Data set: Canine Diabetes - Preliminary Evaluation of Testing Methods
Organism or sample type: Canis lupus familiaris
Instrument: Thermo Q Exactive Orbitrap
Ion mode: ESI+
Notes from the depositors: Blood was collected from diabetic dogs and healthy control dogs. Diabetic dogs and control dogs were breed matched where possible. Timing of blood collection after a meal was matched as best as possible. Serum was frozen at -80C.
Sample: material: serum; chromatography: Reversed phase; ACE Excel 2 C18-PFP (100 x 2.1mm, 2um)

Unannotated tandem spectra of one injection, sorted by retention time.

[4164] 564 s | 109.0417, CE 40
strong (>30%): 87.0040
medium (5-30%): 72.9372 77.9989 86.0066 96.0094
weak (<5%): 74.9975 90.9474 95.0118

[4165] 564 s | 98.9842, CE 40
strong (>30%): 56.9650 87.0041 98.9842
medium (5-30%): 81.0702 96.0100

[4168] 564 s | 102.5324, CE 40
strong (>30%): 56.9651 88.0231
medium (5-30%): 61.0400 79.0179
weak (<5%): 60.0448 61.0072 61.0480 70.0127 97.0285

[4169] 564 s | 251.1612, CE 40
strong (>30%): 251.1607
medium (5-30%): 56.0625 129.8454 233.1129

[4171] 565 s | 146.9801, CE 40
strong (>30%): 64.9275 123.9643 124.0147
medium (5-30%): 84.0443 84.9597 97.0074 122.0186 142.0253
weak (<5%): 53.8928 56.9647 91.8596 117.8416

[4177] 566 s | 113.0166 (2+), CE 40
strong (>30%): 89.0017 90.0009 91.0010 98.0073 99.0063 117.9600
medium (5-30%): 54.6736 60.9576 61.4026 67.0546 70.8108 72.9372 78.5117 87.5168 89.5026 90.9477 91.5013 96.0445 100.7317 101.5090 102.8106 107.0125 108.0111 111.1608 118.9679 121.9660 135.9704

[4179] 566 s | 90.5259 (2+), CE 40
strong (>30%): 56.9651 76.5151
medium (5-30%): 65.6508 67.5100 107.3169 159.1621

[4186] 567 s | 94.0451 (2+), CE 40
strong (>30%): 71.0291 80.0344
medium (5-30%): 59.5213 68.5265 71.5297 72.0280 80.5350 82.5371
weak (<5%): 50.5162 60.0218 60.5202 62.0240 69.0269 77.0082 77.5318 81.0330 91.5425 100.0242 118.0351

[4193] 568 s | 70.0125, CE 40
strong (>30%): 56.9652

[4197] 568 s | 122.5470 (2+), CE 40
strong (>30%): 56.9651 67.5100 76.5151 79.0179 88.0231
medium (5-30%): 58.5048 70.0126 85.5205 97.0285
weak (<5%): 61.0075 74.9754 79.5198 88.5249 90.5258 99.5309

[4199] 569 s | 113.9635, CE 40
strong (>30%): 71.0291 80.0344
medium (5-30%): 91.0013
weak (<5%): 62.0238 68.0496 72.9372 89.0396 90.9472 100.0063 100.0244

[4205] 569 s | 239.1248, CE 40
strong (>30%): 103.9814 200.7343 239.1256

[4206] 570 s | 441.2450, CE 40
strong (>30%): 441.2455
medium (5-30%): 50.4551 63.3991 80.1359 84.7019 112.5801 130.5534 296.4705

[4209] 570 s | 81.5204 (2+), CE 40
strong (>30%): 56.9651 76.5153
medium (5-30%): 52.7505 65.4776 67.5100 70.7158 75.3397 96.2478 127.1048

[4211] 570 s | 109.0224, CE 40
strong (>30%): 87.0040
medium (5-30%): 72.9370 86.0065 96.0095
weak (<5%): 74.9976 77.9986 84.0027 90.9478

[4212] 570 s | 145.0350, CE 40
strong (>30%): 62.9294 97.0077 121.9660 122.0194
medium (5-30%): 78.9973 84.9597
weak (<5%): 56.9651 58.9984 60.9578 60.9866 81.0142 90.0198 99.0032 100.1122 102.9705 103.9557 120.9808 127.0997 145.0356

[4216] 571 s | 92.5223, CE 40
strong (>30%): 51.0924 65.0838 66.4545 69.5064

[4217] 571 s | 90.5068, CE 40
strong (>30%): 56.9651
medium (5-30%): 88.0232
weak (<5%): 71.9093 86.0809

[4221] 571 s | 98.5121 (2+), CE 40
strong (>30%): 56.9651 57.0450 87.0041 113.9636
medium (5-30%): 61.5589 63.5277 72.0445 84.2094 96.0091 103.0861 108.9586 131.9745 183.3863

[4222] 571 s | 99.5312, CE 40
strong (>30%): 56.9651 92.0768
medium (5-30%): 61.9669

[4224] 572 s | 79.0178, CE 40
strong (>30%): 56.9651 60.0447
medium (5-30%): 52.0187 61.0398 64.7149 65.1991 67.5098 76.5151

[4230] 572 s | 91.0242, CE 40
strong (>30%): 56.9651 67.5100 76.5151
medium (5-30%): 54.3660 58.5049 58.6432 60.4646 68.6249 79.0180 85.5203

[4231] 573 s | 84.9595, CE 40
strong (>30%): 56.0498
medium (5-30%): 57.0702 68.0246

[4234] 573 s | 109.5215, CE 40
strong (>30%): 87.0040
medium (5-30%): 72.9372 96.0095
weak (<5%): 74.9978 77.9988 84.0030 86.0065 90.9478

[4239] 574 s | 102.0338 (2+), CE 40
strong (>30%): 56.9651 67.5101 76.5151 88.0232
medium (5-30%): 58.5049 60.0446 61.0398 79.0178 85.5206
weak (<5%): 59.0606 60.6733 67.8082 70.0124 85.5159 85.7451 88.5246 97.0282 99.5311 200.2474

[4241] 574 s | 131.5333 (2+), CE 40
strong (>30%): 76.5152 85.5206 87.0040 88.0042 97.0095
medium (5-30%): 56.9651 60.0447 77.0128 86.0179 87.5055 88.0231 89.0020 96.0094 97.0285 97.5113 98.0071 98.5120 99.5120 106.0149 108.5177 113.9635 115.9641 116.9722 133.9748
weak (<5%): 67.5098 88.5203 100.5102 117.9599

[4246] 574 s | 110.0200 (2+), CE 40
strong (>30%): 87.0040 96.0095 113.9635
medium (5-30%): 77.9988 98.5122 131.9740
weak (<5%): 56.9651 66.4910 67.5098 72.9370 75.4962 76.5151 85.5206 86.0065 86.5055 87.5060 88.0041 88.0231 90.9477 97.0095 112.9667

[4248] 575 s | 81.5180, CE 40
strong (>30%): 56.9652
medium (5-30%): 54.0341 64.0055

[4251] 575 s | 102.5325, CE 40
strong (>30%): 56.9651 88.0232
medium (5-30%): 61.0398 79.0178
weak (<5%): 60.0446 70.0126 89.0257 97.0286

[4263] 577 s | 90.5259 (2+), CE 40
strong (>30%): 56.9651 67.5100 76.5151
medium (5-30%): 60.1196 63.8589 74.4627 85.5203 119.9630 132.9580

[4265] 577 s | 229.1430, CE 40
strong (>30%): 128.2007 174.3595

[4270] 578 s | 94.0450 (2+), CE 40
strong (>30%): 71.0291 80.0344
medium (5-30%): 59.5213 68.5265 71.5297 72.0280 80.5350 82.5370
weak (<5%): 50.5162 58.9981 60.0219 62.0239 69.0269 77.5319 81.0332 100.0242 118.0348

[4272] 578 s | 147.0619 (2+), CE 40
strong (>30%): 64.9274 123.9643 124.0148
medium (5-30%): 56.9651 84.9597 142.0257
weak (<5%): 60.6385 75.5452 84.0445 91.2991 91.4603 92.0828 97.0070 122.0188 152.4371 153.9154 177.0928 208.5663 209.5956

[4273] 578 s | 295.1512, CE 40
strong (>30%): 58.3226 86.8876 116.5947 243.5839

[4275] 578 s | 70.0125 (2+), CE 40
strong (>30%): 53.0024 61.8315 64.4525 72.2503 78.1308 120.2339

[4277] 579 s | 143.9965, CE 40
strong (>30%): 62.9293 97.0077 121.9661 122.0191
medium (5-30%): 56.9650 60.9579 78.9970 81.0142 84.9597 90.0195 102.9703
weak (<5%): 92.0758 99.0032 116.0864

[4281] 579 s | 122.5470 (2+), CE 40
strong (>30%): 56.9651 67.5100 76.5151 79.0179 88.0231
medium (5-30%): 58.5048 70.0126 97.0286 99.5309
weak (<5%): 68.0116 74.9755 79.5197 85.5206 88.5250 90.5259

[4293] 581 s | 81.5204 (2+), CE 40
strong (>30%): 56.9651
medium (5-30%): 50.1122 50.5886 53.3067 76.5151 93.8958 95.8463 97.0278 113.5358 115.6718

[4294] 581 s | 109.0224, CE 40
strong (>30%): 87.0040
medium (5-30%): 72.9371 86.0065 96.0094
weak (<5%): 74.9978 77.9985 84.0028 90.9478 95.0118

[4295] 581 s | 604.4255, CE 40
strong (>30%): 59.0494 69.8967 89.0600 239.8233 453.2679

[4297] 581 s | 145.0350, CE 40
strong (>30%): 62.9293 97.0077 121.9661 122.0192
medium (5-30%): 78.9970 81.0142 84.9596 90.0198
weak (<5%): 56.9651 60.9580 60.9867 99.0033 102.9700 118.0646 145.0349

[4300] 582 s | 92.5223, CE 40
strong (>30%): 60.9580 77.7115 78.5118

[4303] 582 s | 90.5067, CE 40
strong (>30%): 56.9651 67.5098 76.5151
medium (5-30%): 55.4221 77.7528

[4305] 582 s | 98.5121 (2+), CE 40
strong (>30%): 56.9651 57.0450 87.0041
medium (5-30%): 59.0746 64.4795 65.7400 72.0447 74.5466 76.1390 76.5153 96.0095 113.2129 113.9634 131.9742

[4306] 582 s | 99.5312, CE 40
strong (>30%): 53.8930 56.9652 83.0132 89.8972

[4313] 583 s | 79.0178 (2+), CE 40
strong (>30%): 52.0186 56.9650 60.0448
medium (5-30%): 64.7793 66.8201 101.0402

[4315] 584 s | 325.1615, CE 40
strong (>30%): 54.4340 59.0780 75.3177 169.7169 193.0832 248.5702 325.1638

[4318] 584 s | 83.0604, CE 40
strong (>30%): 83.0605
medium (5-30%): 56.0499

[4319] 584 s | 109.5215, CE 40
strong (>30%): 87.0040 96.0095
medium (5-30%): 72.9371 86.0065
weak (<5%): 74.9978 77.9989 90.9476

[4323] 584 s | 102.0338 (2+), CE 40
strong (>30%): 56.9651 67.5100 76.5153 88.0232
medium (5-30%): 58.5049 60.0448 79.0179 85.5207
weak (<5%): 59.0608 61.0400 70.0126 85.6307 97.0286 136.5586 137.7502 189.0233 194.9133

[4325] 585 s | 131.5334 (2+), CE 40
strong (>30%): 76.5151 87.0040 88.0043 97.0096
medium (5-30%): 56.9651 60.0448 77.0126 85.5206 86.0180 87.5057 88.0232 89.0021 96.0095 97.0284 98.0072 98.5122 99.5121 100.5100 106.0147 108.5176 113.9636 115.9641 116.9721 133.9745
weak (<5%): 97.5120 107.0125 117.9595 135.9697
